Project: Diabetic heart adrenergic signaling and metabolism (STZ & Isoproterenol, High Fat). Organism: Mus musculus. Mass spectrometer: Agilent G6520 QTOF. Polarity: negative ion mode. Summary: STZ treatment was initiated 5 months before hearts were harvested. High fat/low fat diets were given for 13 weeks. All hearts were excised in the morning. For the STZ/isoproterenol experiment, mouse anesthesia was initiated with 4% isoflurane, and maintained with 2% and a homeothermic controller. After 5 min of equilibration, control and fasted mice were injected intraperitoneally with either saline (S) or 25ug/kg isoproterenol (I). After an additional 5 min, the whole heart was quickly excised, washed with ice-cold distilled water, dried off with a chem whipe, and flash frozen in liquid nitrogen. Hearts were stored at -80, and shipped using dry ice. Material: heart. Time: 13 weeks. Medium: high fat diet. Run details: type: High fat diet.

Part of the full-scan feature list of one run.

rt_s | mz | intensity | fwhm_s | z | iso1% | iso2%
979 | 236.848 | 8.8e2 | 37 | - | - | -
979 | 472.228 | 8.4e2 | 31 | - | - | -
980 | 1159.955 | 8.5e2 | 71 | - | - | -
982 | 434.277 | 8.4e2 | 89 | - | - | -
983 | 210.917 | 1.2e3 | 28 | - | - | -
983 | 635.335 | 8.0e2 | 21 | - | - | -
984 | 78.954 | 2.3e3 | 13 | - | - | -
984 | 161.984 | 1.0e3 | 11 | - | - | -
986 | 513.273 | 9.4e2 | 28 | - | - | -
986 | 174.944 | 8.6e2 | 17 | - | - | -
987 | 197.954 | 9.5e2 | 6 | - | - | -
988 | 141.008 | 1.1e3 | 44 | - | - | -
988 | 248.960 | 8.7e2 | 87 | - | - | -
988 | 390.237 | 8.5e2 | 58 | - | - | -
990 | 339.022 | 8.6e2 | 13 | - | - | -
990 | 501.246 | 8.1e2 | 71 | - | - | -
997 | 327.006 | 8.9e2 | 39 | - | - | -
997 | 515.269 | 8.6e2 | 16 | - | - | -
998 | 214.902 | 8.8e2 | 11 | - | - | -
999 | 194.900 | 1.1e3 | 15 | - | - | -
1000 | 248.962 | 9.5e2 | 15 | - | - | -
1000 | 488.262 | 9.4e2 | 20 | - | - | -
1000 | 444.222 | 8.7e2 | 62 | - | - | -
1002 | 198.943 | 1.4e3 | 62 | - | - | -
1004 | 325.009 | 2.1e3 | 80 | 1 | 19 | -
1006 | 234.910 | 1.3e3 | 31 | - | - | -
1008 | 959.943 | 9.9e2 | 58 | - | - | -
1008 | 513.278 | 8.6e2 | 9 | - | - | -
1010 | 714.140 | 2.8e3 | 17 | 1 | 33 | -
1011 | 288.896 | 1.6e3 | 39 | - | - | -
1018 | 210.918 | 1.7e3 | 41 | - | - | -
1018 | 603.937 | 1.2e3 | 318 | - | - | -
1020 | 146.036 | 8.7e2 | 15 | - | - | -
1020 | 287.898 | 8.2e2 | 23 | - | - | -
1021 | 435.264 | 8.2e2 | 41 | - | - | -
1022 | 196.893 | 9.4e2 | 7 | - | - | -
1022 | 463.251 | 8.6e2 | 11 | - | - | -
1024 | 339.019 | 8.6e2 | 73 | - | - | -
1026 | 194.897 | 1.5e3 | 35 | - | - | -
1030 | 196.898 | 1.0e3 | 10 | - | - | -
1030 | 272.075 | 9.6e2 | 36 | - | - | -
1031 | 198.946 | 1.2e3 | 7 | - | - | -
1033 | 122.960 | 1.7e3 | 198 | - | - | -
1036 | 174.946 | 8.7e2 | 52 | - | - | -
1038 | 288.897 | 2.1e3 | 19 | - | - | -
1040 | 287.898 | 1.1e3 | 7 | - | - | -
1042 | 220.876 | 1.2e3 | 45 | - | - | -
1042 | 196.894 | 1.1e3 | 11 | - | - | -
1043 | 513.275 | 8.3e2 | 23 | 1 | 48 | -
1044 | 214.902 | 1.1e3 | 44 | - | - | -
1044 | 938.969 | 9.1e2 | 17 | - | - | -
1045 | 247.030 | 1.7e3 | 66 | - | - | -
1045 | 345.075 | 1.2e3 | 51 | - | - | -
1046 | 473.258 | 8.0e2 | 27 | - | - | -
1049 | 390.236 | 8.2e2 | 70 | - | - | -
1051 | 116.951 | 1.2e3 | 84 | - | - | -
1052 | 156.935 | 8.1e2 | 9 | - | - | -
1057 | 487.263 | 2.3e3 | 108 | - | - | -
1058 | 447.249 | 1.0e3 | 13 | - | - | -
1058 | 308.060 | 8.7e2 | 48 | - | - | -
1058 | 581.345 | 8.4e2 | 212 | - | - | -
1059 | 408.265 | 8.7e2 | 58 | - | - | -
1060 | 214.902 | 1.2e3 | 11 | - | - | -
1060 | 473.262 | 8.5e2 | 13 | - | - | -
1061 | 488.258 | 9.7e2 | 11 | - | - | -
1062 | 325.008 | 1.6e3 | 18 | - | - | -
1062 | 274.038 | 1.0e3 | 15 | - | - | -
1065 | 959.942 | 8.9e2 | 36 | - | - | -
1067 | 461.253 | 2.1e3 | 207 | - | - | -
1068 | 447.255 | 1.3e3 | 180 | - | - | -
1070 | 435.264 | 1.0e3 | 50 | - | - | -
1071 | 489.258 | 1.6e3 | 114 | - | - | -
1071 | 463.252 | 1.1e3 | 37 | - | - | -
1073 | 287.900 | 1.1e3 | 34 | - | - | -
1074 | 249.024 | 8.2e2 | 32 | - | - | -
1076 | 325.012 | 1.5e3 | 8 | - | - | -
1076 | 336.884 | 9.6e2 | 57 | - | - | -
1076 | 272.871 | 8.8e2 | 53 | - | - | -
1076 | 155.938 | 8.4e2 | 55 | - | - | -
1076 | 347.073 | 8.0e2 | 7 | - | - | -
1081 | 274.040 | 1.0e3 | 27 | - | - | -
1081 | 201.015 | 8.6e2 | 31 | - | - | -
1082 | 433.277 | 3.3e3 | 272 | 1 | 41 | -
1082 | 203.056 | 1.2e3 | 18 | - | - | -
1083 | 345.073 | 1.2e3 | 29 | - | - | -
1084 | 325.008 | 1.4e3 | 30 | - | - | -
1084 | 488.257 | 8.9e2 | 5 | - | - | -
1084 | 408.265 | 8.0e2 | 36 | - | - | -
1087 | 255.219 | 2.4e3 | 474 | - | - | -
1087 | 310.887 | 1.6e3 | 38 | - | - | -
1088 | 217.073 | 1.9e3 | 16 | - | - | -
1089 | 174.946 | 1.2e3 | 85 | - | - | -
1089 | 938.966 | 8.3e2 | 100 | - | - | -
1094 | 210.920 | 2.6e3 | 104 | - | - | -
1094 | 287.897 | 1.3e3 | 86 | - | - | -
1094 | 156.935 | 8.8e2 | 42 | - | - | -
1095 | 229.071 | 2.9e3 | 40 | - | - | -
1095 | 366.870 | 9.8e2 | 54 | - | - | -
1096 | 234.910 | 3.1e3 | 107 | - | - | -
1096 | 364.873 | 1.4e3 | 77 | - | - | -
1096 | 307.065 | 1.3e3 | 38 | - | - | -
1097 | 288.895 | 3.6e3 | 105 | - | - | -
1097 | 247.029 | 1.2e3 | 22 | - | - | -
1097 | 449.271 | 1.2e3 | 223 | - | - | -
1098 | 336.882 | 1.2e3 | 41 | - | - | -
1099 | 447.041 | 1.2e3 | 13 | - | - | -
1099 | 408.261 | 9.2e2 | 13 | - | - | -
1100 | 252.041 | 1.4e3 | 11 | - | - | -
1101 | 253.037 | 4.1e3 | 21 | - | - | -
1103 | 231.085 | 1.3e3 | 32 | - | - | -
1104 | 352.068 | 9.1e2 | 7 | - | - | -
1105 | 214.903 | 1.8e3 | 85 | - | - | -
1106 | 281.033 | 9.4e2 | 12 | - | - | -
1107 | 116.953 | 9.8e2 | 53 | - | - | -
1107 | 390.238 | 9.0e2 | 49 | - | - | -
1107 | 503.252 | 8.1e2 | 19 | - | - | -
1108 | 196.894 | 1.5e3 | 93 | - | - | -
1108 | 177.025 | 1.3e3 | 22 | - | - | -
1109 | 134.886 | 1.2e3 | 64 | - | - | -
1109 | 435.265 | 8.7e2 | 45 | - | - | -
1110 | 112.981 | 1.2e3 | 7 | - | - | -
1111 | 194.898 | 2.1e3 | 99 | - | - | -
1111 | 340.042 | 1.4e3 | 17 | - | - | -
1111 | 434.277 | 1.2e3 | 66 | - | - | -
1112 | 329.015 | 3.3e3 | 10 | - | - | -
1112 | 245.100 | 1.5e3 | 24 | - | - | -
1112 | 350.996 | 8.8e2 | 6 | - | - | -
1113 | 233.912 | 3.6e3 | 99 | - | - | -
1113 | 292.878 | 2.5e3 | 93 | - | - | -
1113 | 136.928 | 2.2e3 | 130 | - | - | -
1114 | 315.027 | 1.6e3 | 13 | - | - | -
1114 | 173.948 | 1.3e3 | 94 | - | - | -
1114 | 607.259 | 1.2e3 | 22 | 1 | 32 | -
1114 | 579.225 | 1.1e3 | 6 | - | - | -
1114 | 268.888 | 1.1e3 | 28 | - | - | -
1115 | 263.099 | 9.6e2 | 13 | - | - | -
1117 | 310.887 | 1.8e3 | 44 | 1 | 34 | -
1118 | 555.228 | 1.3e3 | 19 | - | - | -
1118 | 938.956 | 9.3e2 | 10 | - | - | -
1118 | 204.902 | 9.1e2 | 43 | - | - | -
1120 | 309.086 | 2.8e3 | 13 | 1 | 25 | -
1120 | 447.256 | 9.3e2 | 60 | - | - | -
1120 | 125.997 | 9.2e2 | 11 | - | - | -
1121 | 377.121 | 1.1e3 | 10 | - | - | -
1122 | 189.043 | 1.6e3 | 8 | - | - | -
1122 | 463.250 | 1.1e3 | 74 | - | - | -
1122 | 247.032 | 9.4e2 | 9 | - | - | -
1122 | 393.124 | 8.1e2 | 5 | - | - | -
1123 | 245.083 | 1.0e3 | 10 | - | - | -
1123 | 503.255 | 9.0e2 | 50 | - | - | -
1124 | 231.053 | 3.8e3 | 7 | 1 | 18 | -
1124 | 581.244 | 1.8e3 | 33 | 1 | 41 | -
1124 | 233.063 | 1.4e3 | 8 | - | - | -
1124 | 408.264 | 9.1e2 | 20 | - | - | -
1124 | 553.212 | 8.5e2 | 15 | 1 | 41 | -
1125 | 188.046 | 4.1e3 | 7 | - | - | -
1125 | 261.060 | 1.9e3 | 5 | - | - | -
1125 | 170.034 | 9.3e2 | 10 | - | - | -
1126 | 71.009 | 3.6e3 | 9 | - | - | -
1126 | 205.059 | 1.4e3 | 11 | - | - | -
1126 | 527.200 | 1.0e3 | 17 | - | - | -
1126 | 145.052 | 8.0e2 | 18 | - | - | -
1127 | 407.263 | 3.2e3 | 221 | - | - | -
1127 | 133.005 | 1.1e3 | 8 | - | - | -
1128 | 635.100 | 1.1e3 | 9 | - | - | -
1129 | 322.028 | 1.3e3 | 12 | - | - | -
1129 | 583.262 | 9.2e2 | 54 | - | - | -
1130 | 203.050 | 2.1e3 | 8 | - | - | -
1130 | 112.036 | 1.1e3 | 7 | - | - | -
1131 | 156.021 | 1.8e3 | 9 | - | - | -
1132 | 114.013 | 2.8e3 | 8 | - | - | -
1132 | 88.034 | 2.1e3 | 7 | - | - | -
1132 | 257.912 | 8.4e2 | 82 | - | - | -
1133 | 336.883 | 1.3e3 | 16 | - | - | -
1133 | 319.068 | 8.8e2 | 6 | - | - | -
1134 | 629.101 | 3.1e3 | 10 | 1 | 29 | -
1134 | 644.005 | 3.1e3 | 9 | 1 | 22 | 19
1135 | 126.047 | 1.1e3 | 8 | - | - | -
1135 | 710.017 | 9.9e2 | 7 | - | - | -
1135 | 302.520 | 8.5e2 | 9 | - | - | -
1136 | 250.991 | 3.3e3 | 7 | - | - | -
1136 | 82.060 | 2.7e3 | 6 | - | - | -
1136 | 328.967 | 2.3e3 | 5 | - | - | -
1136 | 161.036 | 1.7e3 | 8 | - | - | -
1136 | 449.272 | 1.1e3 | 35 | - | - | -
1136 | 177.028 | 9.3e2 | 16 | - | - | -
1137 | 103.033 | 2.1e3 | 7 | - | - | -
1137 | 145.043 | 2.1e3 | 9 | - | - | -
1137 | 505.158 | 1.0e3 | 15 | - | - | -
1138 | 536.047 | 2.0e3 | 8 | - | - | -
1138 | 564.043 | 1.3e3 | 9 | - | - | -
1138 | 357.073 | 1.1e3 | 11 | - | - | -
1138 | 489.252 | 9.9e2 | 9 | - | - | -
1138 | 169.001 | 8.1e2 | 5 | - | - | -
1139 | 173.071 | 1.7e3 | 10 | - | - | -
1139 | 379.054 | 1.1e3 | 8 | - | - | -
1140 | 318.059 | 8.9e2 | 4 | - | - | -
1141 | 117.010 | 4.1e3 | 8 | - | - | -
1141 | 187.087 | 4.1e3 | 8 | - | - | -
1141 | 240.990 | 8.6e2 | 17 | - | - | -
1142 | 157.002 | 1.8e3 | 12 | - | - | -
1142 | 315.951 | 1.6e3 | 25 | - | - | -
1142 | 283.249 | 1.3e3 | 31 | - | - | -
1143 | 154.985 | 4.4e3 | 15 | 1 | 9 | -
1143 | 278.024 | 3.6e3 | 10 | - | - | -
1143 | 235.978 | 3.2e3 | 9 | - | - | -
1143 | 136.976 | 2.1e3 | 15 | - | - | -
1143 | 72.988 | 1.6e3 | 14 | - | - | -
1143 | 408.263 | 9.2e2 | 45 | - | - | -
1144 | 300.035 | 3.5e3 | 10 | - | - | -
1144 | 386.952 | 3.1e3 | 11 | 1 | 22 | -
1144 | 348.010 | 1.6e3 | 9 | - | - | -
1144 | 74.018 | 1.6e3 | 7 | - | - | -
1145 | 174.958 | 1.7e3 | 15 | - | - | -
1145 | 158.006 | 1.3e3 | 9 | - | - | -
1145 | 1121.982 | 8.2e2 | 266 | - | - | -
1146 | 170.960 | 2.1e3 | 14 | - | - | -
1146 | 565.026 | 1.2e3 | 12 | - | - | -
1146 | 190.960 | 1.1e3 | 9 | - | - | -
1146 | 542.047 | 9.6e2 | 11 | - | - | -
1146 | 535.017 | 9.3e2 | 11 | - | - | -
1146 | 572.056 | 8.7e2 | 13 | - | - | -
1148 | 235.979 | 3.2e3 | 25 | - | - | -
1148 | 136.020 | 8.2e2 | 5 | - | - | -
1149 | 117.002 | 1.3e3 | 7 | - | - | -
1155 | 395.069 | 2.3e3 | 12 | - | - | -
1156 | 463.250 | 9.8e2 | 9 | - | - | -
1156 | 568.044 | 9.7e2 | 10 | - | - | -
1156 | 982.242 | 8.9e2 | 8 | - | - | -
1157 | 598.011 | 2.7e3 | 8 | - | - | -
1157 | 316.958 | 1.4e3 | 6 | - | - | -
1157 | 238.975 | 1.2e3 | 15 | - | - | -
1157 | 959.939 | 8.9e2 | 144 | - | - | -
1158 | 261.025 | 3.1e3 | 8 | - | - | -
1158 | 338.051 | 2.6e3 | 8 | 1 | 18 | -
1158 | 313.954 | 2.5e3 | 25 | - | - | -
1158 | 146.035 | 1.3e3 | 8 | - | - | -
1158 | 588.053 | 8.1e2 | 4 | - | - | -
1159 | 286.955 | 2.4e3 | 8 | - | - | -
1159 | 354.043 | 9.2e2 | 6 | - | - | -
1160 | 231.012 | 2.3e3 | 5 | - | - | -
1160 | 618.063 | 1.7e3 | 9 | 1 | 27 | -
1160 | 247.044 | 1.1e3 | 7 | - | - | -
1160 | 149.001 | 8.8e2 | 6 | - | - | -
1160 | 480.977 | 8.2e2 | 8 | - | - | -
1161 | 306.975 | 4.3e3 | 8 | 1 | 12 | -
1161 | 305.027 | 2.0e3 | 16 | - | - | -
1161 | 457.047 | 1.3e3 | 7 | - | - | -
1161 | 444.918 | 1.2e3 | 8 | - | - | -
1161 | 473.026 | 1.2e3 | 5 | - | - | -
1161 | 536.074 | 1.1e3 | 6 | - | - | -
1161 | 617.061 | 9.3e2 | 8 | - | - | -
1161 | 332.963 | 8.7e2 | 7 | - | - | -
1161 | 168.976 | 8.5e2 | 4 | - | - | -
1162 | 422.987 | 2.7e3 | 8 | - | - | -
1162 | 462.924 | 1.8e3 | 8 | 1 | 23 | -
1162 | 438.963 | 1.2e3 | 13 | - | - | -
1162 | 429.001 | 1.1e3 | 4 | - | - | -
1162 | 410.945 | 1.0e3 | 16 | - | - | -
1163 | 587.085 | 3.8e3 | 7 | - | - | -
1163 | 370.997 | 2.6e3 | 8 | - | - | -
1163 | 351.038 | 2.1e3 | 10 | - | - | -
1163 | 424.954 | 2.0e3 | 11 | - | - | -
1163 | 415.023 | 1.7e3 | 9 | - | - | -
1163 | 252.993 | 1.2e3 | 10 | - | - | -
1163 | 1035.972 | 8.8e2 | 9 | - | - | -
1163 | 686.116 | 8.5e2 | 11 | - | - | -
1163 | 408.993 | 8.3e2 | 10 | - | - | -
1164 | 300.034 | 3.1e3 | 10 | - | - | -
1164 | 380.957 | 2.1e3 | 10 | - | - | -
1164 | 230.949 | 2.0e3 | 10 | - | - | -
1164 | 152.985 | 1.3e3 | 11 | - | - | -
1164 | 274.969 | 1.3e3 | 10 | - | - | -
1164 | 244.926 | 9.3e2 | 9 | - | - | -
1164 | 354.939 | 8.5e2 | 7 | - | - | -
1165 | 366.950 | 3.7e3 | 9 | - | - | -
1165 | 402.973 | 3.4e3 | 5 | - | - | -
1165 | 208.947 | 3.1e3 | 10 | - | - | -
1165 | 536.996 | 1.0e3 | 8 | - | - | -
1165 | 823.075 | 8.6e2 | 13 | - | - | -
1166 | 334.932 | 1.4e3 | 14 | - | - | -
1166 | 978.108 | 1.3e3 | 9 | 1 | 40 | -
1166 | 291.069 | 1.3e3 | 10 | - | - | -
1166 | 250.963 | 1.2e3 | 8 | - | - | -
1166 | 478.068 | 1.1e3 | 11 | - | - | -
1166 | 256.954 | 1.0e3 | 8 | - | - | -
1166 | 464.891 | 1.0e3 | 10 | - | - | -
1167 | 290.928 | 2.4e3 | 11 | - | - | -
1167 | 391.554 | 1.9e3 | 12 | - | - | -
1167 | 264.025 | 1.1e3 | 11 | - | - | -
1167 | 454.967 | 8.4e2 | 6 | - | - | -
1168 | 437.039 | 3.1e3 | 9 | - | - | -
1168 | 404.921 | 2.7e3 | 15 | 1 | 27 | 22
1168 | 807.089 | 2.1e3 | 12 | 1 | 25 | -
1168 | 468.971 | 1.4e3 | 7 | - | - | -
1168 | 792.104 | 9.1e2 | 10 | - | - | -
1169 | 452.997 | 2.9e3 | 10 | - | - | -
1169 | 822.074 | 1.7e3 | 13 | - | - | -
1169 | 436.048 | 1.5e3 | 11 | - | - | -
1169 | 321.034 | 1.1e3 | 8 | - | - | -
1169 | 385.954 | 8.8e2 | 8 | - | - | -
1170 | 111.001 | 2.3e3 | 8 | - | - | -
1170 | 422.982 | 2.1e3 | 5 | - | - | -
1170 | 340.992 | 1.7e3 | 6 | - | - | -
1170 | 495.039 | 1.5e3 | 9 | - | - | -
1170 | 392.058 | 9.8e2 | 11 | - | - | -
1171 | 129.011 | 1.8e3 | 8 | - | - | -
1171 | 525.050 | 1.6e3 | 7 | - | - | -
1171 | 715.156 | 1.3e3 | 13 | - | - | -
1171 | 303.035 | 1.2e3 | 7 | - | - | -
1172 | 513.021 | 4.1e3 | 24 | 1 | 26 | 18
1172 | 270.954 | 3.5e3 | 7 | - | - | -
1172 | 316.965 | 3.5e3 | 14 | - | - | -
1172 | 511.000 | 3.3e3 | 8 | - | - | -
1172 | 286.954 | 2.5e3 | 9 | - | - | -
1172 | 168.980 | 2.5e3 | 18 | - | - | -
1172 | 541.010 | 2.2e3 | 9 | 1 | 21 | -
1172 | 554.092 | 2.2e3 | 7 | - | - | -
1172 | 391.046 | 9.5e2 | 5 | - | - | -
1172 | 590.999 | 9.4e2 | 11 | - | - | -
1173 | 154.943 | 4.3e3 | 10 | - | - | -
1173 | 336.984 | 3.0e3 | 11 | 1 | 15 | -
1173 | 481.021 | 2.7e3 | 10 | - | - | -
1173 | 617.094 | 2.0e3 | 9 | - | - | -
1173 | 556.986 | 1.6e3 | 8 | - | - | -
1173 | 318.964 | 1.5e3 | 12 | - | - | -
1173 | 527.058 | 1.5e3 | 10 | - | - | -
1173 | 526.975 | 1.4e3 | 10 | - | - | -
1173 | 233.913 | 1.2e3 | 13 | - | - | -
1173 | 429.001 | 1.2e3 | 11 | - | - | -
1173 | 318.075 | 8.3e2 | 7 | - | - | -
1174 | 414.959 | 3.4e3 | 8 | - | - | -
1174 | 160.953 | 1.3e3 | 13 | - | - | -
1174 | 302.928 | 1.0e3 | 10 | - | - | -
1174 | 492.933 | 1.0e3 | 8 | - | - | -
1174 | 398.994 | 9.8e2 | 11 | - | - | -
1175 | 300.965 | 1.6e3 | 11 | - | - | -
1175 | 332.952 | 1.5e3 | 9 | - | - | -
1175 | 134.038 | 1.4e3 | 13 | - | - | -
1176 | 262.992 | 1.5e3 | 23 | - | - | -
1176 | 206.056 | 1.4e3 | 10 | - | - | -
1176 | 487.260 | 1.1e3 | 9 | - | - | -
1177 | 552.079 | 9.5e2 | 10 | - | - | -
1178 | 356.976 | 2.6e3 | 10 | - | - | -
1178 | 234.904 | 1.9e3 | 8 | - | - | -
1178 | 210.919 | 1.0e3 | 8 | - | - | -
1178 | 379.052 | 1.0e3 | 17 | - | - | -
1179 | 664.090 | 1.7e3 | 10 | - | - | -
1179 | 378.953 | 1.3e3 | 10 | - | - | -
1179 | 325.928 | 8.2e2 | 12 | - | - | -
1179 | 110.979 | 8.2e2 | 6 | - | - | -
1180 | 324.930 | 4.4e3 | 15 | - | - | -
1180 | 118.934 | 3.3e3 | 9 | - | - | -
1180 | 266.926 | 2.1e3 | 9 | - | - | -
1180 | 272.870 | 1.2e3 | 38 | - | - | -
1180 | 188.950 | 8.4e2 | 10 | - | - | -
1181 | 194.896 | 2.5e3 | 37 | - | - | -
1181 | 252.901 | 2.3e3 | 9 | - | - | -
1181 | 134.904 | 1.8e3 | 6 | - | - | -
1181 | 379.062 | 1.2e3 | 10 | - | - | -
1181 | 138.931 | 1.0e3 | 13 | - | - | -
1181 | 312.889 | 8.3e2 | 11 | - | - | -
1182 | 402.906 | 9.5e2 | 10 | - | - | -
1182 | 455.039 | 8.8e2 | 6 | - | - | -
1183 | 336.883 | 2.1e3 | 37 | - | - | -
1183 | 174.938 | 1.6e3 | 9 | - | - | -
1183 | 420.974 | 1.4e3 | 8 | - | - | -
1183 | 308.060 | 8.8e2 | 32 | - | - | -
1184 | 400.987 | 2.0e3 | 11 | - | - | -
1185 | 504.056 | 1.4e3 | 10 | - | - | -
1185 | 731.066 | 1.4e3 | 8 | - | - | -
1185 | 382.973 | 9.8e2 | 12 | - | - | -
1185 | 203.035 | 8.4e2 | 6 | - | - | -
1186 | 236.010 | 3.5e3 | 11 | - | - | -
1186 | 478.963 | 2.4e3 | 9 | - | - | -
1186 | 386.015 | 1.5e3 | 10 | - | - | -
1186 | 380.968 | 9.8e2 | 11 | - | - | -
1187 | 935.148 | 1.1e3 | 8 | 1 | 43 | -
1187 | 280.009 | 8.9e2 | 9 | - | - | -
1188 | 272.074 | 3.8e3 | 14 | - | - | -
1188 | 655.081 | 3.2e3 | 12 | 1 | 33 | 18
1188 | 230.009 | 2.6e3 | 18 | - | - | -
1188 | 171.055 | 2.2e3 | 8 | - | - | -
1188 | 344.995 | 2.0e3 | 11 | - | - | -
1188 | 143.037 | 1.1e3 | 16 | - | - | -
1188 | 257.912 | 1.0e3 | 30 | - | - | -
1188 | 693.038 | 1.0e3 | 12 | - | - | -
1188 | 661.104 | 9.9e2 | 11 | - | - | -
1188 | 636.097 | 8.9e2 | 10 | - | - | -
1189 | 671.056 | 3.2e3 | 11 | 1 | 34 | 23
1189 | 247.034 | 1.8e3 | 25 | - | - | -
1189 | 127.068 | 1.3e3 | 7 | - | - | -
1190 | 307.065 | 2.1e3 | 25 | - | - | -
1190 | 354.027 | 9.7e2 | 14 | - | - | -
1191 | 366.909 | 2.8e3 | 10 | 1 | 22 | -
1191 | 270.927 | 1.8e3 | 10 | - | - | -
1191 | 138.932 | 1.1e3 | 24 | - | - | -
1192 | 198.944 | 3.1e3 | 23 | - | - | -
1192 | 287.936 | 1.9e3 | 5 | - | - | -
1192 | 290.932 | 1.2e3 | 12 | - | - | -
